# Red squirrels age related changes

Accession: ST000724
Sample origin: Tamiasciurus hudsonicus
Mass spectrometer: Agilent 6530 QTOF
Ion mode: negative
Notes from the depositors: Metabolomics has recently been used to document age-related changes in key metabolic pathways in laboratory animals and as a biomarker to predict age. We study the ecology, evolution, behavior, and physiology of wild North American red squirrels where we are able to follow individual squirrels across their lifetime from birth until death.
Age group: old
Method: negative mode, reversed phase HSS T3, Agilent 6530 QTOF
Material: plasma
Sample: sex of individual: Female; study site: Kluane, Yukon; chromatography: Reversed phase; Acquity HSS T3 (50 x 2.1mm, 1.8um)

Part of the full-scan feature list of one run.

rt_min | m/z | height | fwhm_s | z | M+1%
0.55 | 452.923 | 1.2e5 | 3 | 1 | 8
0.55 | 520.911 | 1.1e5 | 3 | 1 | 9
0.55 | 588.898 | 9.9e4 | 3 | 1 | 11
0.55 | 656.886 | 6.3e4 | 3 | 1 | 13
0.55 | 724.874 | 5.3e4 | 2 | 1 | 13
0.55 | 792.861 | 4.2e4 | 2 | 1 | 15
0.55 | 672.859 | 3.2e4 | 2 | 1 | 12
0.55 | 740.848 | 2.9e4 | 2 | 1 | 14
0.55 | 860.848 | 2.7e4 | 2 | 1 | 16
0.55 | 808.836 | 2.4e4 | 2 | - | -
0.55 | 876.822 | 1.9e4 | 2 | - | -
0.55 | 928.835 | 1.9e4 | 2 | - | -
0.55 | 996.823 | 1.2e4 | 2 | - | -
0.55 | 834.843 | 1.2e4 | 2 | - | -
0.55 | 800.847 | 1.2e4 | 2 | - | -
0.55 | 826.854 | 1.2e4 | 2 | - | -
0.55 | 902.830 | 1.1e4 | 2 | - | -
0.55 | 868.833 | 1.1e4 | 2 | - | -
0.55 | 758.867 | 1.1e4 | 2 | - | -
0.55 | 766.854 | 1.1e4 | 2 | - | -
0.56 | 112.986 | 3.1e5 | 4 | 1 | 2
0.56 | 248.960 | 2.0e5 | 3 | 1 | 5
0.56 | 316.948 | 1.7e5 | 3 | 1 | 6
0.56 | 384.936 | 1.2e5 | 3 | 1 | 7
0.56 | 180.972 | 6.9e4 | 4 | 1 | 4
0.56 | 604.872 | 3.8e4 | 2 | 1 | 13
0.56 | 536.884 | 3.6e4 | 3 | 1 | 10
0.56 | 468.897 | 3.1e4 | 3 | 1 | 9
0.56 | 400.909 | 2.0e4 | 3 | - | -
0.56 | 332.921 | 1.8e4 | 3 | - | -
0.56 | 264.934 | 1.1e4 | 3 | - | -
0.57 | 510.882 | 1.7e4 | 2 | - | -
0.57 | 526.862 | 1.5e4 | 2 | - | -
0.57 | 322.901 | 1.1e4 | 2 | - | -
0.57 | 102.957 | 6.9e4 | 3 | - | -
0.57 | 238.931 | 5.6e4 | 2 | - | -
0.57 | 306.919 | 5.0e4 | 2 | - | -
0.57 | 296.890 | 3.5e4 | 2 | - | -
0.57 | 374.907 | 2.7e4 | 2 | - | -
0.57 | 298.887 | 2.3e4 | 2 | - | -
0.57 | 104.954 | 2.3e4 | 4 | - | -
0.57 | 442.895 | 2.1e4 | 2 | - | -
0.57 | 364.877 | 1.9e4 | 2 | - | -
0.57 | 240.928 | 1.9e4 | 2 | - | -
0.57 | 308.917 | 1.8e4 | 2 | - | -
0.57 | 170.944 | 1.5e4 | 4 | - | -
0.57 | 366.874 | 1.3e4 | 2 | - | -
0.57 | 568.839 | 1.0e4 | 2 | - | -
0.58 | 286.861 | 3.1e4 | 2 | - | -
0.58 | 288.858 | 2.8e4 | 2 | - | -
0.58 | 228.902 | 2.3e4 | 3 | - | -
0.58 | 230.899 | 1.6e4 | 2 | - | -
0.58 | 354.848 | 1.1e4 | 2 | - | -
0.58 | 290.855 | 9.7e3 | 2 | - | -
0.59 | 276.832 | 2.1e4 | 3 | - | -
0.59 | 218.874 | 1.5e4 | 3 | - | -
0.59 | 280.827 | 1.4e4 | 2 | - | -
0.59 | 346.817 | 9.6e3 | 2 | - | -
0.60 | 278.829 | 2.8e4 | 3 | - | -
0.60 | 220.871 | 1.4e4 | 3 | - | -
0.61 | 179.056 | 1.2e5 | 3 | - | -
0.61 | 92.929 | 7.0e4 | 5 | - | -
0.61 | 225.062 | 5.4e4 | 3 | - | -
0.61 | 94.925 | 4.4e4 | 5 | - | -
0.61 | 89.025 | 2.4e4 | 2 | - | -
0.61 | 154.062 | 2.0e4 | 3 | - | -
0.62 | 61.990 | 1.1e5 | 4 | - | -
0.62 | 145.063 | 7.1e4 | 2 | - | -
0.62 | 268.801 | 4.0e4 | 3 | - | -
0.62 | 150.887 | 2.6e4 | 3 | - | -
0.62 | 270.798 | 2.6e4 | 3 | - | -
0.62 | 266.804 | 2.4e4 | 3 | - | -
0.62 | 326.760 | 1.5e4 | 2 | - | -
0.62 | 284.775 | 1.0e4 | 3 | - | -
0.68 | 144.029 | 9.3e4 | 4 | - | -
0.68 | 105.019 | 8.5e4 | 4 | 1 | 4
0.68 | 199.036 | 2.0e4 | 3 | 1 | 10
0.68 | 324.092 | 1.8e4 | 3 | - | -
0.68 | 149.044 | 1.6e4 | 4 | - | -
0.68 | 134.016 | 1.3e4 | 4 | - | -
0.68 | 346.055 | 1.2e4 | 3 | - | -
0.68 | 119.033 | 9.7e3 | 12 | - | -
0.69 | 162.976 | 2.1e4 | 5 | - | -
0.69 | 126.018 | 2.1e4 | 7 | - | -
0.69 | 274.100 | 1.5e4 | 4 | - | -
0.69 | 160.060 | 1.2e4 | 4 | - | -
0.69 | 146.076 | 9.6e3 | 4 | - | -
0.70 | 195.810 | 4.7e4 | 6 | 1 | 3
0.72 | 145.014 | 2.0e5 | 3 | - | -
0.72 | 197.807 | 5.7e4 | 6 | - | -
0.72 | 101.024 | 3.3e4 | 4 | - | -
0.72 | 199.804 | 2.6e4 | 6 | - | -
0.72 | 202.972 | 2.3e4 | 4 | - | -
0.72 | 288.119 | 1.5e4 | 5 | - | -
0.73 | 175.024 | 3.9e4 | 4 | - | -
0.73 | 279.038 | 2.7e4 | 7 | - | -
0.73 | 87.008 | 1.6e4 | 5 | - | -
0.75 | 191.019 | 1.3e5 | 4 | 1 | 7
0.75 | 248.978 | 1.3e4 | 4 | 1 | 8
0.79 | 147.027 | 2.2e4 | 6 | - | -
0.82 | 96.960 | 1.4e4 | 8 | - | -
0.90 | 88.989 | 6.4e5 | 4 | 1 | 3
0.96 | 88.989 | 6.6e5 | 3 | - | -
0.98 | 146.943 | 1.3e4 | 5 | - | -
1.00 | 188.056 | 2.0e4 | 3 | - | -
1.00 | 225.061 | 1.5e4 | 7 | - | -
1.00 | 146.983 | 1.2e4 | 7 | - | -
1.02 | 189.041 | 4.5e4 | 4 | - | -
1.02 | 147.029 | 2.8e4 | 4 | - | -
1.02 | 138.020 | 1.1e4 | 5 | - | -
1.02 | 209.010 | 4.4e4 | 5 | 1 | 7
1.02 | 133.050 | 2.1e4 | 6 | 1 | 8
1.02 | 96.961 | 1.4e4 | 32 | - | -
1.02 | 205.036 | 1.2e4 | 4 | - | -
1.02 | 136.994 | 1.1e4 | 4 | - | -
1.03 | 115.004 | 3.9e4 | 4 | 1 | 4
1.05 | 191.020 | 1.4e5 | 5 | 1 | 8
1.07 | 88.989 | 3.9e4 | 2 | - | -
1.11 | 135.030 | 6.9e4 | 10 | 1 | 7
1.22 | 128.035 | 9.4e4 | 6 | - | -
1.24 | 173.009 | 2.8e4 | 9 | 1 | 8
1.25 | 288.120 | 2.2e4 | 5 | - | -
1.27 | 115.003 | 1.5e4 | 5 | 1 | 5
1.30 | 151.026 | 4.1e4 | 7 | 1 | 8
1.33 | 188.056 | 2.0e4 | 5 | - | -
1.34 | 117.019 | 1.2e5 | 6 | 1 | 4
1.34 | 180.066 | 1.2e5 | 5 | 1 | 10
1.34 | 424.135 | 1.6e4 | 4 | 1 | 25
1.34 | 73.030 | 1.0e4 | 5 | - | -
1.34 | 383.121 | 9.9e3 | 4 | 1 | 26
1.36 | 279.039 | 7.7e4 | 8 | 1 | 13
1.37 | 209.012 | 3.3e4 | 6 | 1 | 9
1.39 | 243.062 | 2.1e4 | 7 | 1 | 12
1.39 | 289.067 | 1.9e4 | 5 | 1 | 13
1.41 | 189.040 | 3.1e4 | 6 | 1 | 10
1.44 | 147.030 | 1.3e4 | 6 | - | -
1.44 | 171.027 | 1.2e4 | 17 | - | -
1.46 | 130.050 | 1.2e4 | 8 | - | -
1.51 | 188.004 | 1.4e4 | 10 | - | -
1.54 | 103.040 | 3.2e4 | 9 | 1 | 5
1.54 | 117.019 | 1.8e4 | 5 | 1 | 7
1.54 | 229.069 | 1.4e4 | 10 | 1 | 13
1.57 | 161.045 | 6.9e4 | 11 | 1 | 8
1.61 | 207.087 | 3.3e4 | 5 | 1 | 12
1.62 | 130.087 | 7.8e4 | 10 | 1 | 8
1.62 | 215.036 | 1.1e4 | 5 | - | -
1.62 | 147.065 | 1.1e4 | 14 | 1 | 8
1.62 | 198.074 | 9.9e3 | 7 | - | -
1.63 | 160.842 | 1.3e4 | 24 | - | -
1.63 | 162.838 | 1.3e4 | 24 | 1 | 3
1.72 | 129.060 | 7.6e4 | 10 | - | -
1.81 | 302.066 | 1.4e4 | 9 | - | -
1.82 | 207.086 | 1.7e4 | 6 | - | -
1.82 | 312.094 | 1.3e4 | 9 | 1 | 16
1.87 | 282.084 | 9.7e3 | 7 | - | -
1.87 | 267.074 | 3.7e5 | 6 | 1 | 12
1.87 | 535.155 | 8.5e4 | 4 | 1 | 24
1.87 | 303.050 | 6.1e4 | 7 | 1 | 13
1.87 | 335.061 | 2.0e4 | 8 | 1 | 16
1.87 | 557.136 | 1.8e4 | 5 | 1 | 26
1.87 | 365.041 | 1.6e4 | 8 | 1 | 14
1.87 | 428.124 | 9.8e3 | 6 | 1 | 24
1.92 | 160.043 | 4.2e4 | 8 | - | -
2.12 | 131.035 | 1.0e4 | 10 | 1 | 8
2.14 | 145.051 | 1.0e4 | 6 | 1 | 12
2.21 | 142.050 | 1.9e4 | 5 | 1 | 10
2.23 | 207.076 | 1.0e4 | 9 | 1 | 14
2.28 | 117.055 | 1.1e4 | 8 | 1 | 9
2.33 | 115.040 | 8.6e4 | 12 | - | -
2.56 | 351.132 | 1.1e4 | 7 | 1 | 25
2.57 | 164.071 | 2.3e5 | 7 | 1 | 10
2.57 | 188.986 | 2.2e5 | 6 | 1 | 8
2.57 | 232.058 | 2.1e4 | 9 | 1 | 13
2.58 | 117.055 | 2.4e4 | 8 | 1 | 7
2.60 | 131.034 | 1.8e4 | 10 | 1 | 7
2.63 | 144.066 | 1.5e4 | 9 | - | -
2.84 | 160.842 | 1.1e4 | 58 | 1 | 6
2.89 | 136.991 | 2.7e4 | 5 | 1 | 5
2.98 | 117.056 | 2.5e4 | 13 | 1 | 9
3.13 | 172.991 | 1.8e4 | 6 | 1 | 8
3.38 | 218.103 | 1.1e5 | 8 | 1 | 10
3.38 | 254.080 | 1.2e4 | 6 | 1 | 12
3.60 | 117.056 | 1.0e5 | 6 | 1 | 6
3.63 | 444.115 | 3.5e4 | 5 | 1 | 22
3.67 | 145.050 | 3.2e5 | 7 | 1 | 7
3.68 | 239.059 | 2.1e4 | 6 | 1 | 16
3.68 | 371.122 | 1.2e4 | 6 | 1 | 21
3.68 | 203.082 | 2.8e5 | 6 | 1 | 13
3.68 | 407.172 | 6.1e4 | 5 | 1 | 29
3.68 | 429.154 | 1.9e4 | 6 | 1 | 29
3.68 | 411.162 | 1.2e4 | 5 | 1 | 27
3.68 | 261.041 | 1.1e4 | 8 | 1 | 19
3.69 | 400.125 | 2.7e4 | 5 | 1 | 22
3.71 | 271.070 | 1.5e4 | 9 | 1 | 16
3.91 | 430.136 | 8.7e4 | 7 | 1 | 21
3.93 | 181.050 | 6.9e4 | 8 | 1 | 10
3.94 | 254.081 | 3.3e4 | 4 | 1 | 14
3.95 | 218.104 | 2.2e4 | 4 | 1 | 15
4.03 | 156.066 | 1.3e4 | 7 | - | -
4.03 | 160.842 | 1.1e4 | 18 | - | -
4.03 | 162.838 | 9.8e3 | 17 | - | -
4.09 | 307.043 | 2.5e4 | 11 | - | -
4.09 | 593.113 | 1.6e4 | 4 | 1 | 26
4.10 | 285.062 | 3.7e5 | 10 | 1 | 13
4.10 | 571.131 | 6.2e4 | 4 | 1 | 26
4.35 | 269.067 | 3.1e4 | 9 | 1 | 15
4.48 | 129.056 | 2.5e5 | 9 | 1 | 6
4.48 | 197.042 | 1.2e4 | 9 | 1 | 11
4.71 | 259.129 | 9.6e3 | 7 | 1 | 16
4.73 | 242.996 | 1.3e4 | 13 | - | -
4.77 | 182.045 | 2.2e4 | 6 | 1 | 11
4.78 | 138.056 | 3.5e4 | 6 | 1 | 9
4.86 | 197.042 | 1.4e4 | 11 | 1 | 9
4.88 | 129.056 | 4.4e5 | 8 | 1 | 6
4.91 | 246.038 | 1.4e4 | 7 | - | -
4.93 | 178.051 | 4.4e5 | 6 | 1 | 9
4.93 | 357.109 | 2.0e4 | 5 | 1 | 21
4.93 | 379.091 | 1.4e4 | 5 | 1 | 23
4.93 | 330.096 | 1.4e4 | 7 | 1 | 20
4.93 | 214.027 | 1.2e4 | 6 | 1 | 11
4.93 | 338.892 | 1.0e4 | 5 | 1 | 12
5.00 | 175.061 | 1.6e4 | 8 | 1 | 9
5.07 | 121.029 | 2.9e4 | 5 | 1 | 8
5.17 | 137.024 | 1.9e4 | 5 | 1 | 9
5.47 | 137.037 | 2.9e4 | 5 | - | -
5.47 | 205.025 | 1.8e4 | 6 | 1 | 10
5.66 | 131.071 | 6.3e4 | 5 | 1 | 7
5.75 | 168.989 | 3.6e4 | 13 | 1 | 3
5.75 | 299.077 | 1.8e4 | 6 | 1 | 18
5.76 | 212.979 | 5.5e4 | 13 | 1 | 4
5.77 | 192.066 | 3.5e4 | 5 | 1 | 11
5.87 | 159.066 | 1.7e4 | 5 | 1 | 8
5.90 | 165.019 | 1.9e4 | 8 | 1 | 12
6.30 | 397.077 | 2.5e4 | 6 | 1 | 18
6.31 | 131.071 | 1.3e4 | 6 | 1 | 7
6.44 | 231.077 | 1.2e4 | 5 | 1 | 17
6.49 | 361.130 | 2.4e4 | 5 | 1 | 23
6.56 | 131.071 | 2.1e4 | 6 | 1 | 7
6.60 | 249.088 | 1.3e4 | 5 | - | -
6.66 | 165.055 | 4.9e4 | 5 | 1 | 9
6.74 | 345.134 | 3.1e4 | 5 | 1 | 21
7.24 | 165.055 | 2.1e4 | 6 | 1 | 9
7.33 | 172.097 | 4.3e4 | 5 | 1 | 9
7.50 | 363.121 | 1.5e4 | 5 | 1 | 22
7.55 | 345.135 | 8.5e4 | 5 | 1 | 20
7.56 | 204.066 | 9.9e3 | 6 | 1 | 19
7.62 | 208.061 | 1.6e4 | 5 | 1 | 13
7.65 | 165.032 | 1.3e4 | 6 | 1 | 10
7.87 | 206.082 | 1.9e4 | 5 | - | -
7.90 | 143.071 | 3.2e4 | 8 | 1 | 9
8.00 | 295.083 | 1.0e4 | 6 | 1 | 17
8.06 | 377.135 | 1.5e4 | 5 | 1 | 23
8.10 | 245.093 | 2.2e4 | 5 | 1 | 15
8.21 | 112.986 | 1.5e4 | 294 | - | -
8.40 | 137.024 | 3.2e4 | 7 | 1 | 8
8.45 | 173.082 | 5.7e4 | 5 | 1 | 10
8.65 | 691.278 | 2.4e6 | 4 | 1 | 44
8.65 | 345.135 | 1.5e6 | 7 | 1 | 21
8.65 | 713.260 | 2.1e5 | 5 | 1 | 42
8.65 | 691.505 | 1.8e5 | 3 | - | -
8.66 | 381.111 | 1.3e5 | 8 | 1 | 21
8.68 | 505.976 | 1.4e4 | 7 | 1 | 27
8.69 | 816.141 | 1.2e4 | 7 | 1 | 51
8.70 | 413.122 | 3.8e4 | 10 | - | -
8.71 | 403.093 | 1.0e4 | 6 | 1 | 23
8.80 | 311.093 | 5.6e4 | 5 | 1 | 19
8.83 | 405.119 | 1.2e4 | 5 | 1 | 22
8.87 | 143.071 | 2.5e4 | 9 | 1 | 8
9.06 | 347.151 | 2.5e5 | 5 | 1 | 20
9.06 | 695.308 | 4.1e4 | 4 | 1 | 44
9.06 | 383.127 | 3.3e4 | 5 | 1 | 22
9.07 | 415.138 | 1.9e4 | 5 | 1 | 22
9.68 | 793.859 | 1.4e4 | 4 | 2 | 78
9.73 | 743.334 | 1.3e4 | 5 | 2 | 69
9.76 | 189.113 | 9.9e3 | 5 | 1 | 13
10.19 | 189.113 | 1.2e4 | 5 | 1 | 12
10.32 | 145.087 | 1.4e4 | 6 | 1 | 9
10.57 | 238.072 | 1.1e4 | 5 | 1 | 15
10.86 | 349.106 | 1.2e4 | 6 | 1 | 20
10.86 | 359.135 | 9.7e3 | 5 | 1 | 20
10.95 | 187.098 | 3.0e5 | 5 | 1 | 10
10.96 | 209.079 | 2.2e4 | 6 | 1 | 12
11.28 | 171.102 | 1.9e4 | 8 | 1 | 11
11.57 | 173.118 | 1.0e4 | 5 | 1 | 12
11.91 | 159.102 | 2.1e4 | 5 | 1 | 9
12.03 | 359.126 | 4.5e4 | 5 | 1 | 20
12.07 | 389.125 | 1.0e5 | 5 | 1 | 21
12.28 | 527.250 | 1.1e4 | 5 | 1 | 33
12.62 | 345.156 | 2.5e4 | 6 | 1 | 20
12.95 | 157.087 | 1.4e4 | 5 | 1 | 11
13.17 | 201.113 | 1.6e4 | 5 | 1 | 11
13.29 | 159.102 | 1.9e4 | 6 | 1 | 8
13.41 | 115.076 | 1.3e4 | 5 | 1 | 9
13.59 | 395.164 | 1.4e4 | 5 | 1 | 21
13.67 | 169.087 | 6.9e4 | 5 | 1 | 10
13.67 | 171.102 | 1.8e4 | 5 | 1 | 12
13.67 | 127.113 | 1.6e4 | 5 | 1 | 9
13.75 | 185.118 | 1.0e4 | 5 | 1 | 14
14.04 | 407.208 | 1.1e5 | 5 | 1 | 24
14.04 | 397.179 | 6.5e4 | 5 | 1 | 22
14.34 | 411.185 | 3.1e4 | 9 | 1 | 25
14.36 | 343.141 | 1.3e4 | 5 | 1 | 18
14.69 | 451.198 | 2.3e4 | 5 | 1 | 27
14.83 | 614.332 | 4.8e4 | 8 | 1 | 29
14.85 | 511.256 | 1.2e4 | 5 | 1 | 31
15.03 | 511.255 | 1.2e4 | 6 | 1 | 30
15.06 | 614.332 | 4.0e4 | 8 | 1 | 30
15.09 | 215.129 | 1.8e4 | 5 | 1 | 14
15.33 | 360.239 | 1.0e4 | 6 | 1 | 23
15.50 | 453.214 | 1.9e4 | 5 | 1 | 27
15.93 | 253.144 | 1.6e4 | 5 | 1 | 17
16.03 | 307.061 | 5.3e4 | 22 | 1 | 19
16.06 | 185.118 | 7.3e4 | 5 | 1 | 11
16.15 | 415.190 | 1.0e4 | 8 | - | -
16.15 | 425.218 | 1.0e4 | 8 | 1 | 27
16.38 | 549.235 | 1.7e4 | 5 | 1 | 34
16.47 | 634.300 | 1.4e4 | 5 | 1 | 34
16.51 | 455.229 | 2.1e4 | 5 | 1 | 29
16.58 | 451.198 | 1.4e4 | 7 | 1 | 29
16.80 | 628.347 | 1.4e4 | 9 | 1 | 36
16.81 | 596.320 | 1.3e4 | 5 | 1 | 31
16.81 | 594.305 | 1.0e4 | 5 | 1 | 32
16.95 | 329.234 | 7.6e4 | 5 | 1 | 20
16.96 | 596.321 | 1.3e4 | 5 | 1 | 28
17.00 | 343.177 | 3.3e4 | 5 | 1 | 20
17.06 | 628.347 | 1.2e4 | 5 | 1 | 32
17.21 | 628.346 | 1.3e4 | 6 | 1 | 36
17.35 | 594.305 | 4.0e4 | 5 | 1 | 31
17.49 | 594.305 | 4.1e4 | 8 | 1 | 30
17.50 | 187.134 | 5.7e4 | 5 | 1 | 11
17.54 | 194.082 | 5.4e4 | 6 | 1 | 11
17.58 | 293.176 | 2.2e4 | 5 | 1 | 21
17.71 | 594.305 | 2.9e4 | 5 | 1 | 31
17.74 | 495.260 | 1.0e4 | 6 | 1 | 33
17.84 | 634.300 | 1.2e4 | 6 | 1 | 30
17.94 | 594.307 | 2.1e5 | 5 | 1 | 29
17.94 | 584.277 | 2.7e4 | 5 | 1 | 31
17.94 | 662.294 | 1.4e4 | 5 | 1 | 36
17.97 | 403.249 | 1.9e4 | 5 | 1 | 27
18.04 | 541.337 | 1.3e4 | 5 | 1 | 37
18.09 | 594.306 | 2.0e5 | 5 | 1 | 29
18.09 | 584.276 | 2.9e4 | 5 | 1 | 29
18.09 | 662.292 | 1.4e4 | 5 | 1 | 32
18.16 | 596.321 | 9.1e4 | 5 | 1 | 30
18.16 | 586.291 | 1.5e4 | 4 | 1 | 30
18.24 | 285.126 | 1.1e4 | 17 | 1 | 18
18.24 | 508.268 | 9.7e3 | 5 | 1 | 31
18.29 | 339.103 | 1.2e4 | 5 | 1 | 27
18.32 | 423.276 | 2.5e4 | 5 | 1 | 28
18.39 | 325.202 | 1.2e4 | 5 | 1 | 22
18.49 | 594.305 | 4.5e4 | 5 | 1 | 29
18.54 | 582.272 | 1.9e4 | 9 | - | -
18.55 | 514.286 | 4.8e5 | 8 | 1 | 28
18.55 | 583.306 | 1.1e4 | 17 | - | -
18.59 | 435.204 | 3.8e5 | 5 | 1 | 24
18.59 | 871.413 | 2.9e4 | 4 | 1 | 49
18.59 | 503.191 | 2.0e4 | 6 | 1 | 27
18.59 | 471.180 | 1.9e4 | 5 | 1 | 24
18.61 | 594.306 | 3.8e4 | 5 | 1 | 30
18.69 | 215.165 | 1.0e4 | 5 | 1 | 14
18.86 | 343.249 | 1.8e4 | 7 | 1 | 20
18.87 | 309.207 | 1.3e4 | 8 | 1 | 22
18.99 | 578.355 | 1.9e4 | 6 | 1 | 35
19.05 | 311.222 | 1.4e4 | 5 | 1 | 18
19.08 | 541.338 | 3.0e4 | 4 | 1 | 36
19.24 | 343.249 | 1.6e4 | 6 | 1 | 25
19.30 | 371.208 | 1.7e4 | 5 | 1 | 20
19.40 | 416.302 | 1.1e4 | 5 | 1 | 27
19.43 | 437.218 | 6.4e4 | 5 | 1 | 24
19.45 | 578.310 | 9.9e3 | 6 | 1 | 31
19.59 | 311.222 | 1.3e4 | 7 | 1 | 25
19.67 | 578.310 | 3.7e4 | 5 | 1 | 31
19.69 | 525.344 | 1.2e5 | 4 | 1 | 30
19.69 | 515.315 | 2.8e4 | 5 | 1 | 30
19.73 | 309.207 | 3.2e4 | 10 | 1 | 20
19.80 | 411.203 | 3.4e4 | 5 | 1 | 24
19.83 | 578.311 | 7.3e4 | 7 | 1 | 28
19.85 | 568.282 | 1.2e4 | 7 | - | -
19.99 | 580.326 | 4.7e4 | 4 | 1 | 30
20.01 | 347.207 | 1.2e4 | 6 | 1 | 17
20.03 | 525.345 | 7.6e5 | 4 | 1 | 32
20.03 | 515.316 | 1.5e5 | 5 | 1 | 30
20.03 | 995.660 | 4.5e4 | 4 | 1 | 64
20.11 | 578.310 | 5.5e4 | 5 | 1 | 29
20.14 | 309.208 | 1.8e5 | 4 | 1 | 19
20.14 | 345.184 | 1.6e4 | 4 | - | -
20.14 | 377.196 | 1.2e4 | 5 | 1 | 23
20.15 | 580.325 | 3.1e4 | 6 | 1 | 32
20.18 | 498.290 | 6.2e4 | 9 | 1 | 30
20.24 | 347.194 | 1.1e4 | 5 | 1 | 18
20.25 | 311.223 | 1.1e5 | 5 | 1 | 19
20.29 | 580.326 | 4.0e4 | 5 | 1 | 30
20.35 | 611.380 | 1.3e4 | 5 | 1 | 37
20.41 | 385.224 | 9.8e4 | 5 | 1 | 21
20.52 | 581.329 | 1.1e4 | 10 | - | -
20.53 | 397.224 | 1.3e5 | 5 | 1 | 22
20.60 | 407.282 | 3.8e5 | 5 | 1 | 26
20.60 | 453.286 | 1.1e5 | 5 | 1 | 27
20.60 | 443.257 | 8.1e4 | 5 | 1 | 27
20.60 | 815.569 | 6.4e4 | 3 | 1 | 55
